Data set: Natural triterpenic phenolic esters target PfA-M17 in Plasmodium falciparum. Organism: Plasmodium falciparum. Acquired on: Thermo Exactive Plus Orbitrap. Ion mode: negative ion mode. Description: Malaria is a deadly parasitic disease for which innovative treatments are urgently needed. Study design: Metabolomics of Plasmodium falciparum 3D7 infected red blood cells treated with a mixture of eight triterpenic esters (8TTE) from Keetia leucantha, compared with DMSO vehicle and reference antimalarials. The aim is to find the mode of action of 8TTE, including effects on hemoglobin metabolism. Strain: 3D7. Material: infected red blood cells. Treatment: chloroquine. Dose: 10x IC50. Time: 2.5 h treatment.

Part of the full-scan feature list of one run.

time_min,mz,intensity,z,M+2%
5.76,314.905,2.0e6,-,-
5.76,160.935,6.8e5,-,-
5.77,412.881,2.1e6,-,-
5.77,194.942,1.1e6,-,-
5.79,196.894,1.8e6,-,-
5.79,160.935,6.4e5,-,-
5.80,608.835,6.7e5,-,-
5.81,140.976,1.8e6,-,-
5.82,116.928,2.8e6,-,-
5.82,510.858,1.2e6,-,-
5.83,292.914,8.4e5,-,-
5.84,156.990,9.1e5,-,-
5.85,116.928,3.0e6,-,-
5.85,196.894,1.8e6,-,-
5.85,174.946,1.0e6,-,-
5.85,141.017,9.5e5,-,-
5.87,141.016,1.1e6,-,-
5.87,178.972,1.1e6,-,-
5.89,196.950,3.4e6,-,-
5.90,140.976,2.2e6,-,-
5.90,156.990,1.2e6,-,-
5.93,156.990,1.5e6,-,-
5.94,176.931,6.2e5,-,-
5.96,140.976,2.6e6,-,-
5.96,194.870,6.9e5,-,-
5.97,194.942,3.9e6,-,-
5.97,292.916,1.5e6,-,-
5.97,684.829,1.5e6,-,-
5.98,586.853,4.6e6,1,-
5.98,294.927,3.5e6,-,-
5.98,116.928,3.4e6,-,-
5.98,156.990,1.8e6,-,-
5.98,292.929,1.7e6,-,-
5.99,292.914,1.3e6,-,-
6.00,196.950,4.6e6,-,-
6.05,156.990,3.9e6,-,-
6.08,116.928,3.4e6,-,-
6.09,174.956,8.0e5,-,-
6.13,98.973,5.4e6,-,-
6.15,194.950,4.9e6,-,-
6.15,116.928,3.0e6,-,-
6.15,140.976,2.8e6,-,-
6.18,196.894,1.4e6,-,-
6.20,196.950,4.8e6,-,-
6.20,156.990,4.5e6,-,-
6.21,140.976,3.0e6,-,-
6.22,158.925,2.3e6,-,-
6.22,194.926,6.7e5,-,-
6.25,164.071,1.6e6,-,-
6.27,176.931,1.4e6,-,-
6.27,292.914,1.3e6,-,-
6.28,194.951,3.5e6,-,-
6.28,96.962,1.9e6,-,-
6.28,96.983,1.9e6,-,-
6.28,96.976,1.8e6,-,-
6.29,116.928,2.9e6,-,-
6.29,178.940,1.5e6,-,-
6.30,262.048,3.1e6,-,-
6.30,96.962,2.5e6,-,-
6.30,139.980,7.4e5,-,-
6.32,156.990,5.0e6,-,-
6.34,156.990,4.8e6,-,-
6.34,165.074,1.6e6,1,-
6.34,194.965,7.4e5,-,-
6.35,292.929,2.2e6,-,-
6.35,194.926,7.6e5,-,-
6.36,194.942,5.2e6,-,-
6.36,196.950,5.0e6,-,-
6.36,156.990,4.9e6,-,-
6.36,178.940,1.5e6,-,-
6.37,294.927,3.4e6,-,-
6.37,116.928,2.7e6,-,-
6.37,158.925,2.1e6,-,-
6.38,292.915,1.8e6,-,-
6.40,195.020,7.4e5,-,-
6.41,292.914,1.7e6,-,-
6.41,132.946,5.9e5,-,-
6.44,158.925,2.2e6,-,-
6.45,194.943,5.3e6,-,-
6.46,174.956,6.3e5,-,-
6.47,194.941,4.6e6,-,-
6.49,140.976,3.4e6,-,-
6.50,119.035,1.3e6,-,-
6.52,140.976,3.7e6,-,-
6.52,139.980,8.2e5,-,-
6.53,156.990,4.3e6,-,-
6.53,196.894,1.1e6,-,-
6.56,116.928,2.4e6,-,-
6.58,194.926,7.8e5,-,-
6.59,292.930,1.9e6,-,-
6.60,156.990,4.2e6,-,-
6.60,292.916,1.9e6,-,-
6.60,194.871,8.2e5,-,-
6.61,178.940,1.1e6,-,-
6.62,294.927,3.8e6,-,-
6.62,119.035,1.0e6,-,-
6.63,392.904,1.3e6,-,-
6.65,174.946,6.3e5,-,-
6.66,116.928,2.4e6,-,-
6.66,247.093,1.6e6,1,-
6.68,293.927,7.9e5,-,-
6.69,156.990,3.7e6,-,-
6.69,119.035,1.2e6,-,-
6.69,194.965,7.0e5,-,-
6.69,194.926,6.5e5,-,-
6.69,132.946,6.4e5,-,-
6.70,140.976,3.7e6,-,-
6.74,156.990,3.6e6,-,-
6.74,116.928,2.3e6,-,-
6.74,345.070,9.1e5,-,-
6.74,139.980,8.0e5,-,-
6.78,292.914,1.6e6,-,-
6.78,122.966,9.9e5,-,-
6.78,178.940,9.6e5,-,-
6.78,158.925,9.6e5,-,-
6.78,174.946,6.2e5,-,-
6.78,141.092,5.7e5,-,-
6.79,292.915,1.7e6,-,-
6.79,176.932,1.2e6,-,-
6.79,194.965,9.1e5,-,-
6.79,194.925,7.7e5,-,-
6.80,98.974,3.6e6,-,-
6.80,176.939,1.3e6,-,-
6.81,194.950,4.9e6,-,-
6.81,195.020,6.9e5,-,-
6.81,194.870,6.7e5,-,-
6.82,292.931,1.8e6,-,-
6.82,176.939,1.3e6,1,-
6.82,292.934,7.3e5,-,-
6.84,156.990,2.5e6,-,-
6.85,196.950,4.8e6,-,-
6.85,176.056,6.3e5,-,-
6.86,140.976,3.3e6,-,-
6.86,194.871,7.9e5,-,-
6.92,119.035,1.2e6,-,-
6.92,194.926,6.7e5,-,-
6.93,194.966,6.4e5,-,-
6.94,194.950,3.2e6,-,-
6.94,423.091,1.6e6,1,-
6.94,325.115,1.2e6,1,-
6.94,194.952,1.0e6,-,-
6.94,429.057,9.0e5,1,-
6.94,194.953,7.4e5,-,-
6.94,194.927,6.3e5,-,-
6.95,194.966,6.2e5,-,-
6.96,116.928,2.0e6,-,-
6.96,96.943,1.4e6,-,-
6.96,423.029,6.3e5,1,-
6.97,96.996,1.1e6,-,-
6.98,139.980,7.3e5,-,-
6.99,481.090,6.5e5,1,-
6.99,383.114,5.3e5,1,-
7.00,141.017,8.7e5,-,-
7.01,116.928,1.9e6,-,-
7.01,122.966,7.8e5,-,-
7.03,206.085,1.4e6,1,5
7.03,196.894,1.2e6,-,-
7.04,260.025,1.4e6,-,-
7.04,292.916,9.9e5,-,-
7.05,454.975,5.2e6,1,-
7.05,552.952,1.1e6,1,-
7.05,141.017,1.1e6,-,-
7.06,122.966,9.1e5,-,-
7.07,358.002,8.2e5,-,-
7.07,176.939,7.1e5,-,-
7.08,194.942,2.7e6,-,-
7.08,156.990,1.5e6,-,-
7.08,292.915,1.1e6,-,-
7.08,176.932,7.3e5,-,-
7.08,130.944,6.3e5,-,-
7.09,216.928,1.4e6,-,-
7.10,220.942,1.0e6,-,-
7.12,178.972,1.7e6,-,-
7.14,141.017,1.3e6,-,-
7.14,96.976,7.0e5,-,-
7.15,96.976,7.4e5,-,-
7.15,96.963,6.8e5,-,-
7.15,96.943,6.7e5,-,-
7.16,196.894,1.5e6,-,-
7.17,220.942,1.2e6,-,-
7.17,119.035,1.1e6,-,-
7.17,292.915,6.7e5,-,-
7.18,178.972,1.9e6,-,-
7.18,216.928,1.6e6,-,-
7.21,130.944,7.4e5,-,-
7.22,160.935,6.5e5,-,-
7.23,174.946,6.9e5,-,-
7.23,178.940,6.0e5,-,-
7.25,140.976,3.7e6,-,-
7.25,119.035,1.3e6,1,-
7.26,156.990,1.3e6,-,-
7.26,139.980,7.7e5,-,-
7.26,510.858,7.7e5,-,-
7.28,178.972,2.3e6,-,-
7.29,141.017,1.6e6,-,-
7.31,98.974,1.4e6,-,-
7.32,194.942,2.1e6,-,-
7.32,216.928,1.9e6,-,-
7.32,122.966,1.2e6,-,-
7.32,176.932,5.4e5,-,-
